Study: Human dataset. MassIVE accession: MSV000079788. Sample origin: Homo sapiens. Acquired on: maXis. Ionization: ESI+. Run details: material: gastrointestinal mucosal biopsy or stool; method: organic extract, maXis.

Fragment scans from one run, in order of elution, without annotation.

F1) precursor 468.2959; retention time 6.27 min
50-100% at m/z 327.280.
15-50% at m/z 296.285; 328.282.
4-15% at m/z 155.005; 297.291.
0-4% at m/z 95.082; 98.982; 109.096; 124.012; 142.022; 173.015; 198.046; 216.055; 253.244; 271.253; 329.286; 407.243.

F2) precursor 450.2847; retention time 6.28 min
50-100% at m/z 112.995; 169.019.
15-50% at m/z 95.082; 133.096; 155.005; 187.027; 191.170; 280.292; 281.294; 337.262; 338.266.
4-15% at m/z 64.974; 98.986; 123.112; 127.113; 133.060; 135.072; 146.095; 156.070; 179.132; 189.158; 191.140; 268.929; 309.033; 343.181; 365.152; 386.186; 414.282.

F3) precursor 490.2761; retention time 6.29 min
50-100% at m/z 327.279; 447.236.
15-50% at m/z 184.069; 194.997; 429.231; 445.257; 448.236; 463.204.
4-15% at m/z 120.964; 137.127; 145.989; 176.986; 260.981; 328.282; 337.014; 364.963; 365.141; 365.292; 367.277; 368.276; 383.142; 419.166; 437.172; 446.261; 449.243; 455.187; 481.206; 490.278.

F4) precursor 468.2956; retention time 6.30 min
50-100% at m/z 327.280.
15-50% at m/z 296.285; 328.282.
4-15% at m/z 155.004; 297.287.
0-4% at m/z 95.082; 98.981; 109.097; 124.010; 173.016; 198.044; 216.057; 253.244; 271.256; 329.285; 407.242.

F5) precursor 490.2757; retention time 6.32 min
50-100% at m/z 447.235.
15-50% at m/z 120.962; 136.929; 184.068; 327.281; 331.203; 339.277; 401.155.
4-15% at m/z 95.084; 109.097; 150.943; 186.964; 194.995; 201.173; 203.021; 224.983; 231.073; 253.073; 299.835; 309.162; 317.292; 319.232; 337.189; 367.278; 383.147; 427.240; 448.241; 478.309.

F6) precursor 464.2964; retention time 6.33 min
50-100% at m/z 292.288.
15-50% at m/z 293.293; 310.299; 464.296.
4-15% at m/z 98.981; 121.095; 155.005; 169.016; 294.298; 311.302; 327.278; 337.259; 390.263; 391.266; 401.160; 446.286.
0-4% at m/z 78.014; 91.047; 109.096; 112.994; 137.123; 142.021; 199.014; 293.159; 295.168; 296.283; 310.346; 347.263.

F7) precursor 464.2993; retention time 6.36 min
50-100% at m/z 292.290.
15-50% at m/z 293.293; 310.300.
4-15% at m/z 155.005; 311.302; 390.263; 446.289; 464.298.
0-4% at m/z 95.080; 98.982; 109.096; 142.022; 173.018; 294.297; 391.265; 447.288.

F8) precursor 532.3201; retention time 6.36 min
50-100% at m/z 473.248.
15-50% at m/z 104.103; 146.976; 327.277; 339.277; 474.249; 532.322.
4-15% at m/z 93.065; 99.057; 131.083; 147.120; 159.105; 177.124; 181.077; 212.046; 233.187; 286.883; 308.934; 328.281; 337.141; 390.301; 391.270; 459.204; 471.264; 472.277; 473.303; 477.220; 502.261.

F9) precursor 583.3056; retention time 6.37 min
50-100% at m/z 155.004; 184.068.
15-50% at m/z 341.293.
4-15% at m/z 98.980; 123.111; 147.069; 156.008; 169.190; 173.018; 183.156; 185.070; 195.932; 198.968; 267.259; 280.054; 287.075; 299.039; 309.920; 314.042; 317.052; 341.131; 342.296; 411.296; 421.255; 433.114; 490.155; 580.332; 581.346.

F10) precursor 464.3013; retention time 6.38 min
50-100% at m/z 292.291.
15-50% at m/z 293.293; 310.300.
4-15% at m/z 155.004; 311.303; 390.264; 446.288; 464.299.
0-4% at m/z 95.082; 98.980; 109.096; 142.022; 173.016; 294.296; 391.267; 447.291.

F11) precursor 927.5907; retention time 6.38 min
50-100% at m/z 464.299.
15-50% at m/z 292.290; 465.301.
4-15% at m/z 293.295; 310.299; 390.265; 446.288; 447.291; 466.305.
0-4% at m/z 142.022; 155.005; 173.013; 198.045; 311.303; 391.265; 421.256.

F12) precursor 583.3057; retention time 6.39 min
50-100% at m/z 155.004; 184.067.
15-50% at m/z 98.982; 341.291.
4-15% at m/z 111.112; 124.995; 156.008; 165.159; 175.063; 180.123; 185.073; 186.075; 243.013; 267.261; 268.260; 292.285; 317.052; 341.352; 342.305; 353.695; 390.274; 412.292; 421.262; 429.307; 551.246; 557.997; 580.339; 581.342.
